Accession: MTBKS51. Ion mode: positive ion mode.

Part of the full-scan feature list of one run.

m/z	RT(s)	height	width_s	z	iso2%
515.425	953	7.2e1	16	-	-
436.388	953	7.0e1	10	-	-
490.430	953	6.4e1	4	-	-
394.344	953	6.2e1	3	-	-
663.466	953	5.2e1	5	-	-
409.934	953	5.2e1	5	-	-
647.600	953	4.6e1	5	-	-
686.558	953	3.8e1	7	-	-
286.911	953	3.6e1	6	-	-
453.796	953	3.0e1	10	-	-
487.392	954	9.7e1	11	-	-
423.359	954	9.2e1	23	-	-
495.462	954	8.9e1	10	-	-
630.600	954	7.3e1	21	-	-
649.645	954	6.1e1	6	-	-
716.565	954	5.4e1	5	-	-
744.580	954	5.3e1	8	-	-
617.591	954	4.9e1	6	-	-
488.414	954	4.9e1	4	-	-
666.702	954	3.3e1	4	-	-
165.991	954	3.1e1	5	-	-
563.532	954	1.1e2	4	-	-
523.496	954	1.1e2	11	-	-
571.481	954	9.1e1	7	-	-
357.270	954	8.7e1	5	-	-
525.518	954	8.4e1	7	-	-
605.568	954	8.4e1	5	-	-
451.391	954	8.3e1	6	-	-
557.475	954	7.8e1	16	-	-
567.576	954	7.3e1	8	-	-
541.454	954	6.4e1	8	-	-
313.238	954	5.1e1	4	-	-
747.573	954	4.6e1	10	-	-
514.542	954	4.2e1	5	-	-
669.584	954	3.9e1	3	-	-
678.264	954	3.6e1	7	-	-
282.285	954	3.1e1	14	-	-
464.417	955	7.5e1	14	-	-
223.991	955	7.1e1	8	-	-
559.488	955	7.1e1	4	-	-
415.313	955	5.4e1	6	-	-
699.598	955	4.8e1	6	-	-
523.504	955	1.1e2	6	-	-
602.566	955	1.1e2	16	-	-
504.449	955	8.0e1	6	-	-
660.653	955	6.7e1	6	-	-
313.245	955	5.5e1	10	-	-
630.486	955	5.3e1	5	-	-
284.911	955	5.2e1	7	-	-
353.292	955	5.0e1	11	-	-
380.215	955	4.9e1	6	-	-
582.600	956	1.0e2	12	-	-
632.609	956	9.2e1	5	-	-
610.628	956	7.6e1	3	-	-
408.362	956	7.4e1	16	-	-
660.644	956	7.1e1	4	-	-
633.603	956	5.1e1	3	-	-
608.613	956	1.1e2	39	-	-
537.522	956	1.0e2	8	-	-
563.540	956	9.9e1	3	-	-
616.474	956	8.4e1	11	-	-
596.618	956	8.2e1	5	-	-
516.448	956	7.8e1	12	-	-
569.485	956	7.7e1	6	-	-
421.356	956	7.5e1	97	-	-
436.382	956	7.2e1	8	-	-
462.410	956	6.2e1	6	-	-
486.398	956	5.9e1	19	-	-
540.444	956	5.7e1	5	-	-
359.247	956	3.0e1	5	-	-
531.446	957	1.1e2	7	-	-
465.409	957	9.0e1	8	-	-
363.278	957	7.4e1	5	-	-
377.312	957	7.1e1	5	-	-
591.573	957	6.7e1	4	-	-
484.492	957	6.6e1	5	-	-
607.595	957	6.6e1	7	-	-
354.292	957	5.6e1	26	-	-
555.456	957	5.2e1	4	-	-
217.107	957	4.7e1	8	-	-
541.564	957	4.4e1	5	-	-
382.336	957	3.6e1	6	-	-
381.325	957	3.4e1	4	-	-
715.211	957	3.3e1	8	-	-
715.605	957	3.1e1	6	-	-
375.271	957	3.0e1	6	-	-
634.632	957	9.5e1	18	-	-
477.415	957	9.3e1	20	-	-
513.433	957	8.4e1	14	-	-
449.382	957	6.9e1	3	-	-
583.505	957	5.9e1	7	-	-
291.256	957	5.5e1	20	-	-
664.686	957	5.5e1	2	-	-
500.423	957	5.4e1	6	-	-
704.711	957	4.1e1	14	-	-
375.278	957	3.7e1	17	-	-
452.407	958	9.6e1	8	-	-
533.489	958	8.1e1	7	-	-
746.573	958	7.6e1	13	-	-
453.404	958	7.2e1	10	-	-
617.485	958	6.5e1	5	-	-
674.654	958	6.0e1	4	-	-
623.640	958	5.7e1	7	-	-
409.360	958	5.5e1	22	-	-
419.339	958	5.0e1	7	-	-
652.675	958	4.6e1	5	-	-
597.626	958	4.5e1	6	-	-
527.549	958	4.1e1	6	-	-
368.315	958	3.9e1	4	-	-
678.264	958	3.6e1	5	-	-
432.362	958	3.0e1	6	-	-
435.370	958	7.6e1	17	-	-
559.498	958	7.4e1	8	-	-
698.608	958	6.8e1	5	-	-
603.568	958	5.2e1	5	-	-
420.353	958	4.9e1	5	-	-
714.590	958	4.8e1	5	-	-
395.351	958	4.2e1	11	-	-
355.295	958	4.1e1	7	-	-
195.125	958	3.3e1	12	-	-
587.512	959	9.3e1	4	-	-
439.393	959	5.7e1	3	-	-
596.504	959	4.8e1	4	-	-
633.617	959	4.7e1	4	-	-
688.680	959	4.7e1	9	-	-
588.428	959	3.3e1	5	-	-
466.426	959	1.1e2	13	-	-
530.459	959	8.7e1	12	-	-
545.476	959	8.2e1	21	-	-
543.460	959	7.9e1	3	-	-
475.402	959	7.1e1	10	-	-
467.425	959	6.9e1	5	-	-
554.451	959	6.6e1	7	-	-
471.370	959	6.5e1	16	-	-
457.357	959	5.2e1	11	-	-
621.627	959	5.2e1	11	-	-
549.522	960	1.0e2	7	-	-
656.566	960	9.7e1	4	-	-
581.585	960	8.6e1	5	-	-
498.514	960	7.7e1	4	-	-
511.503	960	7.6e1	7	-	-
541.448	960	5.9e1	6	-	-
704.551	960	4.5e1	7	-	-
384.356	960	4.1e1	2	-	-
456.449	960	3.9e1	8	-	-
728.605	960	3.8e1	5	-	-
625.542	960	3.3e1	3	-	-
486.512	960	3.0e1	3	-	-
551.531	960	1.1e2	14	-	-
573.480	960	1.1e2	6	-	-
492.449	960	9.1e1	9	-	-
525.516	960	8.1e1	3	-	-
519.476	960	8.0e1	3	-	-
660.643	960	7.8e1	7	-	-
513.425	960	7.3e1	5	-	-
352.309	960	5.0e1	12	-	-
747.563	960	4.0e1	4	-	-
542.572	960	3.7e1	12	-	-
561.419	960	3.6e1	3	-	-
327.262	960	3.0e1	8	-	-
636.647	961	9.0e1	24	-	-
577.556	961	8.9e1	5	-	-
650.645	961	8.4e1	4	-	-
624.641	961	7.6e1	7	-	-
407.339	961	5.1e1	6	-	-
492.456	961	8.8e1	9	-	-
616.592	961	7.7e1	4	-	-
493.447	961	7.1e1	5	-	-
473.371	961	6.7e1	9	-	-
273.172	961	6.4e1	6	-	-
415.309	961	6.2e1	4	-	-
690.694	961	5.1e1	12	-	-
677.688	961	3.0e1	5	-	-
632.619	962	1.1e2	6	-	-
598.517	962	9.6e1	4	-	-
543.445	962	8.3e1	3	-	-
589.546	962	7.4e1	3	-	-
479.438	962	7.1e1	7	-	-
664.682	962	6.0e1	13	-	-
448.388	962	5.6e1	4	-	-
638.664	962	5.4e1	3	-	-
409.363	962	5.0e1	5	-	-
678.693	962	4.9e1	8	-	-
514.426	962	4.6e1	7	-	-
673.633	962	4.3e1	5	-	-
431.341	962	4.2e1	6	-	-
760.598	962	3.9e1	5	-	-
663.649	962	3.7e1	5	-	-
715.211	962	3.2e1	5	-	-
565.553	962	1.0e2	8	-	-
593.592	962	7.9e1	5	-	-
707.517	962	5.3e1	4	-	-
686.544	962	4.5e1	4	-	-
525.414	962	4.4e1	4	-	-
684.221	962	4.2e1	6	-	-
677.674	962	3.5e1	5	-	-
620.615	963	1.1e2	45	-	-
588.548	963	9.4e1	5	-	-
579.573	963	9.1e1	7	-	-
610.629	963	8.5e1	11	-	-
